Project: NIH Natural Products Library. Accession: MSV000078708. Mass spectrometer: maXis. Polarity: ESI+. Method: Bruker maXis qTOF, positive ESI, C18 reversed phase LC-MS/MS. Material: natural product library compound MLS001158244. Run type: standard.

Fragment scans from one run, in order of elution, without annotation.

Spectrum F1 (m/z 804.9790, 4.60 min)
#Peak m/z  Intensity
503.1316  100
505.1315  34
504.1386  27
211.0807  16
267.1086  9
212.0876  8
506.1330  8
268.1152  6
466.1964  5
507.1335  4
449.3469  4
215.1052  3
213.0947  3
408.9198  3
482.5863  3
486.5513  3
502.8769  3
269.1133  3
394.1758  3
627.3585  3
95.0576  3
297.3140  3

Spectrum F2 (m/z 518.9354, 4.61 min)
#Peak m/z  Intensity
155.0160  100
112.0771  95
264.1330  74
226.0861  60
225.9305  41
227.0964  41
200.0306  40
139.0228  34
156.0150  34
191.1133  34
204.9984  34
135.0411  34
302.0411  34
355.1146  34
362.0719  34
259.2956  33
466.8327  33
370.1069  32
147.0823  30
266.0663  30
351.1239  30
424.1313  30

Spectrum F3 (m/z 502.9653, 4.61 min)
#Peak m/z  Intensity
211.0836  100
212.0899  56
268.1163  32
267.1108  15
269.1175  10
213.0959  10
300.1122  7
156.0399  7
168.0401  6
240.0818  5
229.0930  4
214.1003  4
300.0730  3
387.9066  3
133.0894  3
131.0331  3
152.0870  3
122.0412  3
169.0543  3
277.0335  3
122.8538  3
157.0306  3

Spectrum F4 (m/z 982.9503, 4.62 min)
#Peak m/z  Intensity
503.1343  100
505.1334  30
504.1365  26
506.1365  7
268.1172  5
211.0842  3
213.0991  2
212.0878  2

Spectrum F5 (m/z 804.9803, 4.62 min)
#Peak m/z  Intensity
503.1334  100
505.1343  36
504.1365  34
211.0837  19
268.1192  13
213.1027  10
212.0907  10
506.1332  10
300.1094  3
507.1657  3
453.8815  3
509.1094  3
240.0918  3
197.1140  3
269.1175  2
230.7729  2
267.1378  2
268.1549  2
477.0414  2
178.8526  2
275.1881  2
460.4264  2

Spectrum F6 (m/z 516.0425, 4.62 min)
#Peak m/z  Intensity
112.0766  100
155.0167  75
226.0893  49
263.1393  48
113.0795  22
156.0224  16
139.0216  11
227.0894  11
191.1202  11
188.9980  10
192.1218  10
106.0623  9
228.0904  9
337.9363  9
482.1736  9
189.0994  9
245.1198  9
162.1243  8
345.1973  8
362.0647  8
211.0873  8
143.0124  8

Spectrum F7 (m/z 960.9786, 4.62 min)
#Peak m/z  Intensity
481.1530  100
483.1522  45
482.1539  37
245.1264  23
503.1350  20
456.8843  14
484.1519  13
439.0327  12
268.1190  11
191.1157  11
200.9269  11
504.1355  11
335.2014  10
147.0679  9
203.0938  9
247.1476  9
505.1328  9
505.0916  9
543.1432  9
787.1314  9
255.0572  9
419.1661  9

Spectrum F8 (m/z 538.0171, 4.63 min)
#Peak m/z  Intensity
405.1442  100
404.1597  52
248.0706  36
407.1365  32
406.1467  32
285.1194  26
494.1981  19
122.9024  13
389.7961  13
174.0455  12
256.2379  12
424.0825  12
481.1712  12
347.1674  12
406.0997  12
388.1571  11
178.9511  11
274.2480  11
284.3459  11
387.1386  11
503.1140  11
409.0530  11

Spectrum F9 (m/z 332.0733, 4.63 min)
#Peak m/z  Intensity
188.0705  100
189.0740  32
109.1076  29
186.0979  28
197.9504  27
121.0625  26
162.0545  26
198.7689  24
214.1286  23
170.0521  23
178.0257  22
283.0653  22
327.0484  22
144.0257  22
227.0990  22
203.9996  21
279.0713  19
298.9914  19
254.1141  17
310.0635  17
174.0410  16
214.0820  16

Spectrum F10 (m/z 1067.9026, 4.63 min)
#Peak m/z  Intensity
503.1320  100
504.1346  42
505.1303  32
506.1332  22
602.0992  12
328.0577  11
510.1608  10
582.0702  10
211.1335  9
507.1175  9
285.2427  9
624.1578  9
212.0919  9
500.9245  9
503.0247  9
520.0987  9
131.1198  8
505.1876  8
589.1331  8
555.1483  8
347.0784  8
585.1089  8

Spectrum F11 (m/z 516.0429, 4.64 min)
#Peak m/z  Intensity
155.0161  100
112.0760  70
226.0878  52
263.1375  41
106.0654  11
113.0805  9
227.0946  8
156.0198  7
157.0119  7
264.1420  6
337.1584  6
191.1162  6
228.0790  6
135.0434  5
139.0218  5
483.1754  5
110.0592  5
189.1055  5
147.9765  4
148.0695  4
510.1657  4
210.1019  4

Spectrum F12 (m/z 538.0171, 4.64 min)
#Peak m/z  Intensity
405.1466  100
404.1612  55
406.1454  40
285.1200  14
407.1489  13
248.0710  11
494.2417  6
482.1815  5
152.0913  5
212.9880  5
217.8311  5
249.0625  5
433.9878  5
156.0196  5
172.0743  5
243.0804  5
416.2487  5
112.0736  5
225.0904  5
336.9119  5
174.0511  4
269.1297  4

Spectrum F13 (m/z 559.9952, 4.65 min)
#Peak m/z  Intensity
503.1348  100
263.1089  83
307.1018  65
516.1920  61
517.1851  49
249.2573  46
411.1298  45
426.1457  38
511.7028  37
134.0529  35
518.4557  34
505.1418  33
253.8820  33
158.0445  32
211.0834  32
213.1071  32
264.1093  32
367.1412  32
426.1790  32
375.0854  31
353.1216  30
386.1594  30

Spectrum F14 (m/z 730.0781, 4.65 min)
#Peak m/z  Intensity
503.1299  100
505.1336  67
504.1349  34
212.0900  18
506.1344  13
176.8668  11
300.0951  11
175.0398  10
521.1920  9
502.7380  9
246.7905  9
268.1277  9
546.1241  9
644.1539  8
269.1160  8
462.0454  8
555.8273  8
211.0845  8
537.0919  8
594.1476  8
156.0392  8
211.0377  8

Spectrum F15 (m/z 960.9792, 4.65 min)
#Peak m/z  Intensity
481.1515  100
503.1358  25
483.1509  24
482.1548  22
505.1322  16
246.1384  13
189.1045  10
484.1594  10
245.1311  7
480.5505  7
190.1238  7
538.1995  7
576.6460  7
594.1208  6
141.9477  6
488.4623  6
123.0676  6
174.0853  6
515.6905  6
640.1090  6
180.9397  6
425.9773  6

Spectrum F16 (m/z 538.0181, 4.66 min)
#Peak m/z  Intensity
405.1445  100
404.1583  54
406.1448  28
285.1214  19
248.0694  11
494.2065  9
510.1739  9
407.1413  8
286.1285  7
482.1638  6
263.1360  5
174.0498  5
495.1994  5
387.1317  5
113.0845  4
102.0628  4
396.2323  4
194.9743  4
381.1184  4
346.8585  4
408.1404  4
210.0469  4

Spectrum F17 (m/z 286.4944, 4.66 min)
#Peak m/z  Intensity
183.9909  100
241.1387  100
186.0049  95
139.0201  89
106.0664  87
157.0550  82
255.9917  82
212.9923  77
110.9549  74
120.0786  72
135.9908  72
173.0651  71
105.0746  67
252.9977  67
181.0600  66
193.2484  62
211.1444  62
226.2083  59
225.0782  57
234.1283  57
231.0020  54
278.0472  54

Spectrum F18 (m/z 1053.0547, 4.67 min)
#Peak m/z  Intensity
538.1941  100
539.2004  42
503.1298  18
405.1419  17
505.1262  11
406.1442  9
540.1974  9
560.1801  7
405.1872  6
538.1093  5
248.0724  5
523.1334  4
576.1580  4
794.7412  4
286.1333  4
538.0465  4
214.0726  4
472.1921  4
537.8942  4
539.9703  4
541.1997  4
542.3950  4

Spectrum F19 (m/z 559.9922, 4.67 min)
#Peak m/z  Intensity
263.1107  100
516.1921  76
272.0596  31
281.1245  31
426.1315  28
264.1157  27
385.7327  25
348.0568  22
132.0714  21
211.0866  20
295.0834  19
375.9721  19
245.0735  19
304.0188  19
308.0960  19
504.1575  19
184.0746  18
276.1025  18
558.3372  17
152.0374  17
404.0594  17
538.2035  17

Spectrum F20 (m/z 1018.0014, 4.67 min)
#Peak m/z  Intensity
503.1291  100
505.1329  34
504.1320  24
538.1942  19
506.1366  12
572.1805  11
539.1974  9
483.0969  9
167.9764  8
404.1488  8
268.1252  8
867.3208  7
212.0917  7
413.2771  7
474.1105  7
540.1803  7
825.6717  7
189.1013  6
506.3318  6
509.9209  6
540.2104  6
250.1785  6

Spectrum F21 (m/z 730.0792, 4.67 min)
#Peak m/z  Intensity
503.1318  100
505.1293  43
211.0850  19
504.1377  18
212.0783  17
560.1784  8
213.0953  8
506.1198  7
368.2132  6
534.0513  6
494.1483  6
506.1638  6
263.1136  6
279.1934  6
183.0634  6
217.1001  6
308.0995  6
540.1954  6
465.6755  5
205.1005  5
505.3022  5
539.2429  5

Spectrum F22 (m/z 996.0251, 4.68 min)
#Peak m/z  Intensity
482.1553  100
481.1534  98
519.1044  72
484.1536  54
483.1624  42
560.1823  42
520.1000  41
503.1355  39
192.1239  35
561.1699  33
521.0885  32
315.8863  31
522.1097  31
189.1021  30
173.0703  28
538.2035  28
582.1595  27
504.1486  26
634.1802  25
809.6682  25
651.1479  25
461.8224  24

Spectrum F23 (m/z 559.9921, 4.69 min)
#Peak m/z  Intensity
263.1109  100
516.1901  67
307.1019  46
517.1847  36
281.1285  31
180.0388  26
339.6614  25
333.1890  23
261.0999  21
337.1132  21
425.1648  20
532.2051  20
155.0267  19
248.0775  19
418.7827  18
510.1512  18
133.0938  18
282.1349  18
173.0995  17
558.1154  17
460.1312  17
381.1232  17

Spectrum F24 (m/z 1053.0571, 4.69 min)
#Peak m/z  Intensity
538.1945  100
539.1979  35
405.1468  12
494.2068  12
540.2401  11
516.1956  9
537.8262  9
404.1561  8
915.6732  7
604.1032  7
484.0696  7
518.9957  7
535.1901  7
171.8396  6
503.1284  6
361.1030  6
263.1428  6
406.1353  6
582.1612  6
506.1537  6
843.7404  6
526.5908  5

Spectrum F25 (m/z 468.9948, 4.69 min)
#Peak m/z  Intensity
189.1004  100
146.0592  36
148.0784  29
147.0639  28
98.1344  26
190.1025  24
219.0669  24
134.0738  24
283.0985  24
400.2566  23
121.0383  21
161.0665  21
174.0828  21
299.0462  21
172.0771  20
132.0397  20
251.0550  20
301.0975  18
232.1049  17
122.0586  16
159.0722  16
216.0783  16

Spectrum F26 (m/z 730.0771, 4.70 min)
#Peak m/z  Intensity
503.1331  100
505.1281  68
504.1315  61
211.0852  53
455.3450  31
296.9915  28
561.1726  28
506.1285  27
305.8858  26
358.1929  26
268.1140  26
177.0523  25
302.8892  24
289.1212  24
260.0140  23
404.1604  23
534.1583  22
307.0810  22
353.8742  20
391.9148  20
533.1662  20
243.0468  19

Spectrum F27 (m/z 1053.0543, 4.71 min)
#Peak m/z  Intensity
538.1973  100
539.2018  28
405.1440  17
540.1973  8
404.1598  7
406.1495  4
541.1990  3
541.2072  3
572.1691  2

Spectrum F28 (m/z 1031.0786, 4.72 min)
#Peak m/z  Intensity
263.1389  100
516.2158  84
226.0896  41
112.0760  34
517.2194  29
470.2089  22
518.2189  16
264.1449  15
155.0165  13
471.2102  11
337.1582  10
498.2004  6
106.0643  6
365.1492  6
366.1675  5
228.0916  5
265.1408  5
384.1617  5
445.1356  5
107.0643  5
134.0047  4
274.9865  4

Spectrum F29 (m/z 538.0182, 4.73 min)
#Peak m/z  Intensity
405.1444  100
404.1577  59
406.1484  24
285.1189  10
407.1446  8
248.0703  7
482.1740  5
510.1704  4
226.0876  4
112.0749  4
494.2164  3
263.1366  3
303.1055  3
155.0154  2
408.1389  2
483.1768  2
249.0751  2
313.1102  2
340.1323  2

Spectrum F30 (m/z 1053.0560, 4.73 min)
#Peak m/z  Intensity
538.1955  100
539.2009  37
405.1447  26
404.1584  9
540.1924  8
406.1517  5
407.1411  4
516.2206  3
541.1971  3
226.0918  2
263.1371  2
285.1196  2
528.2129  2
535.6851  2
313.1011  2
538.0750  2

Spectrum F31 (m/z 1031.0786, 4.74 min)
#Peak m/z  Intensity
263.1365  100
516.2126  79
226.0890  68
112.0741  66
517.2196  35
264.1402  28
155.0181  21
470.2102  19
338.1644  13
263.1756  12
471.2116  12
106.0636  11
560.2000  11
157.0103  10
183.1336  10
168.0694  10
391.2172  10
510.6588  9
107.0692  9
262.9011  9
246.1374  9
460.1734  9

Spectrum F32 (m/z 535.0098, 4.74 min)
#Peak m/z  Intensity
405.1432  100
404.1573  64
406.1446  16
248.0724  13
510.1680  11
226.0892  10
263.1359  9
112.0756  9
528.1948  8
482.1709  7
151.0844  6
285.1189  6
480.1530  6
282.0443  6
387.1319  5
528.1558  5
313.1116  5
415.1043  4
484.1727  4
405.0727  4
422.1390  4
113.0771  4

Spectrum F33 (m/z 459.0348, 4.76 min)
#Peak m/z  Intensity
209.0416  100
222.1143  87
130.0256  82
158.9340  82
193.8883  80
225.1532  75
341.3542  75
188.0575  69
401.2164  69
172.0588  64
191.0470  62
317.1118  61
154.0813  57
355.8422  54
399.1540  51
324.1968  48
403.1245  48
289.9506  44
171.0508  43
339.2137  41
404.1320  38
218.1779  8

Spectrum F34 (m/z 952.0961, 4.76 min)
#Peak m/z  Intensity
437.2022  100
149.0697  50
438.2065  43
109.0741  19
273.0717  19
439.2048  14
329.1341  11
381.1409  10
263.1324  8
538.1887  8
419.1763  7
516.2170  7
547.8324  7
286.0259  7
363.1304  6
382.1476  6
699.6324  6
370.1410  6
438.0982  6
245.0748  6
407.2347  6
431.8014  6

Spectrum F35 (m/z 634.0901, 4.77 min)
#Peak m/z  Intensity
198.1020  100
199.1064  22
171.0913  16
119.0589  8
181.0770  8
616.2916  7
251.1245  7
616.2738  6
198.1908  5
105.0482  5
176.8085  5
149.9198  5
200.1064  5
119.0755  4
149.0875  4
158.0645  4
273.0766  4
103.8989  4
194.0795  4
170.0843  4
275.9309  4
150.8497  4

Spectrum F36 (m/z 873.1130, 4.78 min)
#Peak m/z  Intensity
437.2054  100
438.2086  41
149.0698  39
273.0740  25
109.0757  17
419.1966  14
150.0751  11
363.1320  6
439.2135  6
381.1451  5
233.0813  5
364.1367  5
274.0729  4
459.1885  4
329.1331  4
132.0647  3
301.1400  3
406.4879  3
187.1279  3
438.0974  3
369.1331  3
211.0174  3

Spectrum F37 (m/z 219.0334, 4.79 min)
#Peak m/z  Intensity
189.0538  100
107.0643  77
129.0673  49
131.0843  46
149.0680  46
177.0573  40
101.9564  32
118.0807  30
137.9919  30
97.0960  28
217.0534  28
175.0714  26
205.0794  26
163.8976  25
156.0044  24
119.0298  24
133.9814  24
159.0745  24
179.0359  24
125.0226  23
165.0533  23
151.0349  22

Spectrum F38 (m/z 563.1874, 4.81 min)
#Peak m/z  Intensity
466.5054  100
263.1328  90
467.2530  89
129.0538  86
284.1473  81
454.1519  79
492.9550  78
467.2958  76
495.8093  75
317.9274  71
383.6759  67
424.1062  67
512.1531  67
342.2372  65
477.8057  65
549.7160  62
563.1902  62
266.1375  60
168.0127  59
436.9747  59
487.2886  59
561.3073  59

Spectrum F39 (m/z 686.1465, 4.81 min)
#Peak m/z  Intensity
250.1765  100
459.1891  15
251.1802  12
437.2196  5
460.2227  4
251.1241  3
181.9075  3
363.7967  3
129.9507  3
145.1502  3
377.0037  3
232.9028  3
240.9134  3
274.0892  3
252.2040  3
607.3306  3
155.8578  3
149.0729  3
237.7973  3
253.1863  3
324.2112  3
250.2229  3

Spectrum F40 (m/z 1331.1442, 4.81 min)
#Peak m/z  Intensity
459.1894  100
490.6642  19
205.1321  19
1018.4785  18
1158.6426  17
400.9374  17
882.4039  17
339.1990  16
250.1776  16
881.6177  16
768.2589  15
1300.9321  15
1055.0762  14
436.1881  14
975.0422  14
135.0017  14
875.9007  14
467.2881  13
461.1944  13
1005.8967  12
240.0399  11
1017.1069  11

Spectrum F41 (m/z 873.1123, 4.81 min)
#Peak m/z  Intensity
273.0728  100
437.1962  50
444.2307  49
459.1863  47
437.2148  46
218.9400  37
363.1441  37
253.0771  35
275.0918  35
436.2089  35
675.6721  35
567.8523  35
602.7922  35
324.9642  34
281.0758  32
604.8121  32
774.8431  31
419.1938  31
437.2654  31
438.1983  30
444.8434  30
493.1804  30

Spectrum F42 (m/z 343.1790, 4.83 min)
#Peak m/z  Intensity
240.2311  100
183.1781  16
258.8855  13
109.0996  12
315.0927  12
240.1974  11
135.0411  11
164.9543  11
284.9198  11
188.9266  11
215.0263  10
241.1485  9
241.2344  9
185.0267  9
262.9200  9
266.1409  8
243.0995  7
255.1364  6
243.0499  5
241.8846  4
241.2814  4
196.8902  3

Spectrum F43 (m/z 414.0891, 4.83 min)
#Peak m/z  Intensity
231.1017  100
193.1485  72
370.2002  43
219.0963  42
139.1354  29
192.1393  28
108.0870  27
173.0950  26
96.9628  26
178.1317  26
218.0909  26
188.9895  24
160.0879  23
164.1453  23
175.0795  23
301.2011  23
119.0864  23
203.1020  23
217.0932  23
113.8437  22
109.0888  21
137.1214  21

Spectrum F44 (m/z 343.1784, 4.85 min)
#Peak m/z  Intensity
240.2287  100
233.0844  24
137.9031  22
190.1293  19
152.9642  19
241.2255  19
161.0916  18
177.0177  17
109.1011  16
236.0205  16
177.0971  15
194.9011  15
190.0662  15
290.0997  15
151.0404  15
183.1686  12
232.0743  10
130.9099  9
138.1276  8
159.1524  4

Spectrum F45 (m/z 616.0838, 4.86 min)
#Peak m/z  Intensity
251.1280  100
252.1357  75
237.1136  70
238.1161  61
198.1005  47
148.9611  36
160.0928  36
133.0851  34
436.1715  34
245.0676  33
248.1336  31
270.0999  30
193.0771  28
224.1099  28
297.0529  28
119.0624  27
171.0941  27
182.0880  27
216.9244  26
300.1344  24
324.1359  24
613.3542  24

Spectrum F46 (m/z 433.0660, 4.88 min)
#Peak m/z  Intensity
297.1490  100
149.0776  56
298.1495  43
203.0687  31
272.8716  27
415.2062  24
215.0643  22
169.1059  21
201.1073  21
121.0623  20
255.0951  20
280.1393  19
295.0772  19
201.0553  18
215.0993  18
217.0800  18
237.1503  18
251.1875  18
203.0226  17
217.9195  17
325.1460  17
134.0968  16

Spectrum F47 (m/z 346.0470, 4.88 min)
#Peak m/z  Intensity
233.0816  100
290.1060  73
205.0867  50
177.0904  34
187.0721  33
206.0899  26
213.0434  23
177.0496  21
269.0614  21
217.0458  20
234.0861  19
160.9756  19
224.0199  19
162.0633  18
107.0467  18
190.0609  17
121.0623  17
163.1342  17
149.0585  17
176.0553  17
117.0686  15
236.1124  15

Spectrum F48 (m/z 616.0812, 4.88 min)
#Peak m/z  Intensity
251.1288  100
237.1109  87
452.1568  26
198.1019  25
328.1512  20
330.1515  20
135.0064  19
239.1252  17
249.1162  17
194.0794  17
162.9868  16
197.0921  16
209.1022  16
222.1088  16
235.0980  16
210.0959  15
223.1004  15
245.0803  15
197.9921  15
146.0702  15
233.8182  15
374.9085  15

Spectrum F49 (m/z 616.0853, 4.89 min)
#Peak m/z  Intensity
251.1283  100
237.1138  54
252.1323  26
198.1026  19
238.1132  15
330.1640  12
171.0899  9
183.0883  8
419.2021  8
329.1643  8
196.0868  8
182.0781  7
209.0958  7
210.1041  7
315.1427  6
194.0796  6
223.1100  6
363.1329  6
146.0762  6
271.1106  6
170.0861  5
181.0744  5

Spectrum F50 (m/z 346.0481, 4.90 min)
#Peak m/z  Intensity
233.0790  100
290.1024  32
177.0905  30
137.0959  23
205.0830  23
140.9585  22
291.1079  21
234.0878  20
252.1254  19
130.9626  19
166.9595  19
219.1083  19
163.0341  19
151.1116  18
188.9432  18
217.0597  17
241.2290  17
132.0170  16
191.0281  15
206.0886  15
148.0906  15
135.0505  14

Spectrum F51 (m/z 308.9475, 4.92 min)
#Peak m/z  Intensity
237.0303  100
158.0717  37
239.0251  27
181.0035  22
167.0221  21
208.0379  18
182.0061  16
169.0222  15
209.0013  15
153.1245  13
201.0610  13
167.0041  12
183.0477  12
109.9282  12
207.8925  12
204.9130  11
166.0170  11
236.0235  11
174.0622  10
128.0604  10
132.0580  10
153.9482  10

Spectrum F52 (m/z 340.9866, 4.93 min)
#Peak m/z  Intensity
282.0901  100
253.0835  65
283.0937  55
209.0896  53
237.0996  43
295.0945  41
240.2391  38
230.0085  38
254.0922  37
152.0599  36
198.1043  36
248.2469  31
166.0722  29
227.1139  29
238.1047  29
203.0681  28
174.8822  28
297.1461  28
240.0743  27
270.9028  26
212.0744  25
210.1023  25

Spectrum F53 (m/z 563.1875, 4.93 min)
#Peak m/z  Intensity
561.3632  100
149.0999  42
456.0038  40
280.9829  39
320.8874  38
332.7570  36
532.0035  30
209.7649  28
300.9803  27
429.2706  26
250.1824  26
297.1769  23
393.3860  21
343.1257  19
550.7767  19
524.2052  16
342.8014  11
555.8094  9
248.8133  4
307.3672  4

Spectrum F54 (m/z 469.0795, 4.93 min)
#Peak m/z  Intensity
149.0697  100
107.0593  37
150.0741  30
273.0750  30
245.0788  25
363.1320  20
217.0842  19
109.0769  19
301.1404  14
121.0791  13
279.8763  12
205.0470  12
289.1450  12
110.9950  12
121.0449  12
119.0453  12
381.1351  12
103.1417  11
322.1293  11
255.0635  11
247.1037  11
106.9706  10

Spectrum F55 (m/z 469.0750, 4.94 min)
#Peak m/z  Intensity
149.0706  100
107.0599  30
273.0730  20
245.0815  15
109.0768  13
150.0715  12
363.1305  11
274.0760  10
246.0826  7
131.0588  7
255.0697  6
142.0841  4
132.0695  4
335.1256  4
364.1290  4
151.0811  4
148.0784  3
341.1082  3
214.0672  3
206.0570  3
273.1216  3
121.0691  3

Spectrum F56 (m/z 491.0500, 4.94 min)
#Peak m/z  Intensity
261.1449  100
269.0680  87
327.0844  83
435.1500  74
489.1141  69
189.0662  62
221.0716  55
417.1429  54
405.0892  53
436.1429  53
430.4918  51
189.1127  49
250.1854  48
393.1609  48
451.2263  48
386.1559  46
489.2938  46
255.2318  45
300.0938  45
355.1603  45
359.0711  45
295.0363  43

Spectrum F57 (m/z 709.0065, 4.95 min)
#Peak m/z  Intensity
302.8060  100
690.0847  100
215.1227  86
206.1341  84
538.4125  84
706.7687  82
301.0147  73
470.1713  73
315.0845  70
477.3234  70
651.2307  66
527.4133  64
448.7606  62
247.0879  61
375.1161  61
649.2361  61
97.0491  59
209.1397  59
489.0041  57
663.0777  57
187.0764  55
491.1916  55

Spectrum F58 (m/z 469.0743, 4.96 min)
#Peak m/z  Intensity
149.0710  100
273.0735  31
107.0603  23
245.0795  15
150.0758  15
217.0881  7
121.0746  7
363.1402  7
191.0291  7
229.0842  7
274.0761  7
301.1385  6
231.0574  6
142.0880  6
438.2125  6
437.1975  5
130.9510  5
255.0654  5
258.1366  5
159.0856  5
205.0525  5
233.0778  5

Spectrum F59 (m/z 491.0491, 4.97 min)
#Peak m/z  Intensity
489.3190  100
437.5113  73
288.0459  64
131.0513  63
355.8537  63
355.0844  62
435.1464  57
172.0379  49
383.1462  48
334.9605  46
168.9661  43
232.1048  43
395.1443  43
189.0579  42
283.1219  42
393.1410  42
171.0552  41
351.0455  41
269.1071  40
436.1344  40
301.0974  38
342.1381  37

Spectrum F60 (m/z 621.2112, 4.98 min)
#Peak m/z  Intensity
146.9591  100
306.1329  94
159.0521  88
176.0024  88
400.8460  88
155.0712  82
618.7142  80
146.0269  78
148.1559  78
322.1326  76
500.7946  74
256.0814  72
301.0871  72
432.8197  72
510.8121  72
299.7968  70
573.2723  70
565.1241  68
610.9857  66
364.0894  64
150.0296  62
342.8527  62

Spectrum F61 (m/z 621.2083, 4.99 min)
#Peak m/z  Intensity
238.9771  100
347.7971  100
564.8490  98
190.1100  96
389.2394  87
282.9106  81
315.7803  79
396.1652  79
409.1445  79
517.8126  79
446.9992  77
476.6793  75
499.1829  74
249.9112  72
303.1485  72
457.1298  72
138.1252  68
600.6724  68
431.2719  66
619.4066  66
407.1254  64
462.0408  64

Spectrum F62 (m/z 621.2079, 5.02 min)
#Peak m/z  Intensity
240.8852  100
381.2271  93
420.2410  91
566.1074  91
297.9313  87
294.1507  86
516.8745  86
139.0576  84
380.0971  84
340.0348  82
306.2263  77
330.8418  77
303.0685  75
371.2440  73
428.7704  73
559.2288  73
593.3342  73
173.1252  71
535.5378  68
486.3700  66
392.8087  64
443.8112  64

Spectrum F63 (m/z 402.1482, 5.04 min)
#Peak m/z  Intensity
230.1363  100
174.0758  70
286.1969  50
342.2572  48
102.0561  28
116.0844  20
158.1206  18
270.0449  17
253.0456  15
132.0602  15
175.0748  15
295.3575  15
170.9823  14
286.2281  14
399.3531  13
185.0274  13
116.0667  13
234.0921  13
98.9860  12
231.1325  12
399.3133  12
169.0127  11
